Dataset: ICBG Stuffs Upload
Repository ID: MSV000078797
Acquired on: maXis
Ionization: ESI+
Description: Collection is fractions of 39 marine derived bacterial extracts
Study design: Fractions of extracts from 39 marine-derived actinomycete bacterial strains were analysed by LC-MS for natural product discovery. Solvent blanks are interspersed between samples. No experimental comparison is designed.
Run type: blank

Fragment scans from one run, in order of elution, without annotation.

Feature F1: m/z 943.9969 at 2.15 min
m/e:
222.8839; 341.3979; 442.9807; 477.3286; 545.9431; 556.3905; 568.8181; 614.7680; 657.9705; 665.6692; 674.6619; 677.9352; 710.6531; 724.7803; 769.9813; 801.6290; 818.5962; 902.2289; 906.6003; 928.5911; 936.0651; 943.9978
I:
11; 28; 14; 13; 21; 10; 15; 26; 10; 10; 20; 7; 11; 18; 11; 17; 9; 15; 10; 15; 10; 100

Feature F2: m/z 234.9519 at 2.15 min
m/e:
109.1050; 138.9803; 144.0253; 158.9245; 167.9144; 168.9165; 170.9633; 172.0101; 173.0025; 176.9267; 177.9172; 180.9028; 180.9215; 194.8994; 196.7805; 198.9310; 199.9181; 208.9196; 214.9641; 216.9348; 221.2246; 232.9275
I:
56; 46; 51; 56; 49; 53; 65; 42; 42; 42; 42; 44; 52; 66; 54; 100; 49; 48; 48; 76; 46; 48

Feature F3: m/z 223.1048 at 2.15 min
m/e:
104.9601; 107.0091; 113.9576; 116.9276; 127.0133; 127.0604; 134.9453; 147.9340; 152.9531; 154.0469; 156.9753; 157.9909; 172.9659; 176.1499; 191.0049; 194.9383; 197.0065; 207.0560; 211.0378; 212.9195
I:
35; 43; 31; 27; 50; 31; 45; 56; 38; 40; 100; 34; 46; 19; 29; 54; 35; 35; 25; 31

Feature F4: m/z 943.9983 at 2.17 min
m/e:
180.7825; 314.3423; 358.4398; 386.4755; 388.4717; 418.1935; 443.0142; 451.4960; 594.6620; 596.7295; 622.3890; 657.9552; 659.0778; 677.9922; 678.6706; 693.0065; 791.4266; 807.6078; 812.6675; 882.0007; 902.0140; 922.0103
I:
43; 57; 73; 57; 63; 48; 63; 70; 76; 38; 49; 65; 49; 65; 76; 60; 37; 71; 54; 44; 100; 52

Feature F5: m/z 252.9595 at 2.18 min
m/e:
105.0661; 128.0553; 149.9092; 150.9066; 180.9189; 180.9617; 188.2122; 195.9195; 198.9267; 199.0432; 199.9351; 200.9121; 201.0966; 213.9217; 216.9385; 218.9285; 218.9448; 224.9161; 234.9496; 234.9834; 236.9516; 250.9464
I:
22; 21; 20; 20; 21; 22; 21; 26; 47; 20; 33; 41; 22; 19; 51; 33; 23; 32; 100; 27; 44; 22

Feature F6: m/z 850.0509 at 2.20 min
m/e:
92.0354; 175.9836; 299.9228; 339.9333; 349.9523; 431.9635; 523.9695; 524.9583; 543.9839; 583.9628; 584.7677; 655.9365; 655.9722; 675.9824; 695.9614; 807.8729; 807.9979; 808.0793; 808.1825; 808.4947; 808.9907; 809.0659
I:
17; 24; 18; 19; 13; 16; 16; 16; 14; 15; 18; 19; 16; 24; 14; 18; 100; 41; 18; 14; 27; 15

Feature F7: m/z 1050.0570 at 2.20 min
m/e:
129.0518; 443.7718; 453.9496; 458.1493; 462.9072; 492.3411; 579.8878; 668.2775; 680.7698; 750.6650; 783.6919; 922.0342; 923.0062; 926.2108; 935.6995; 943.9853; 944.0327; 944.9677; 985.9406; 1005.9555; 1006.9487; 1007.9965
I:
100; 48; 30; 45; 28; 27; 28; 32; 23; 40; 21; 24; 22; 41; 21; 24; 20; 40; 31; 23; 31; 21

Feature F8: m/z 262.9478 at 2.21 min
m/e:
97.0109; 132.9019; 134.9430; 152.9481; 177.9754; 197.0733; 198.9258; 200.9443; 202.9704; 211.0463; 213.9361; 216.9424; 216.9715; 220.1670; 220.9554; 232.8939; 234.9501; 236.9320; 238.8826; 244.9598; 245.8974; 246.9087
I:
40; 37; 43; 58; 43; 46; 100; 37; 44; 44; 40; 42; 50; 57; 45; 46; 60; 48; 50; 39; 44; 49

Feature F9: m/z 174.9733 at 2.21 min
m/e:
97.0109; 97.9600; 106.9927; 117.9377; 120.9518; 122.9504; 129.0178; 134.9407; 134.9739; 135.9288; 135.9589; 138.9491; 140.9639; 142.9891; 150.9749; 152.9608; 153.0219; 154.9588; 154.9886; 156.9621; 160.1123; 174.9770
I:
18; 14; 12; 10; 12; 12; 13; 12; 17; 17; 11; 39; 15; 16; 11; 14; 12; 12; 17; 100; 10; 44

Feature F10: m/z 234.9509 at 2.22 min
m/e:
72.9753; 103.0559; 134.9430; 156.9678; 160.9059; 165.8235; 168.9207; 169.9482; 170.9659; 174.9827; 179.0515; 180.9108; 183.9429; 186.9361; 194.9576; 198.9288; 200.9218; 200.9528; 210.9366; 212.9122; 216.9390; 234.9484
I:
32; 45; 25; 35; 31; 29; 38; 46; 35; 33; 25; 40; 39; 31; 24; 76; 35; 42; 24; 34; 77; 100

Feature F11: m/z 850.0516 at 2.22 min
m/e:
162.0150; 175.9810; 227.9237; 299.9267; 358.9443; 451.9312; 451.9650; 468.8903; 504.0045; 543.9377; 543.9749; 599.3210; 655.9670; 675.9763; 676.0175; 693.9782; 718.6476; 721.2513; 723.9078; 807.8561; 807.9974; 809.0270
I:
22; 25; 21; 16; 17; 14; 20; 14; 14; 15; 15; 17; 15; 22; 19; 15; 14; 14; 19; 17; 100; 34

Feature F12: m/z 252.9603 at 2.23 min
m/e:
57.8929; 115.9637; 132.9272; 155.0405; 173.0365; 174.9774; 175.9757; 180.9235; 180.9459; 182.9491; 184.9366; 198.9263; 199.9104; 200.9207; 208.9195; 216.9391; 223.9062; 234.8676; 234.9521; 236.9472; 237.9401; 252.9568
I:
8; 10; 9; 7; 8; 8; 7; 10; 10; 7; 9; 34; 10; 10; 10; 25; 8; 8; 100; 8; 9; 15
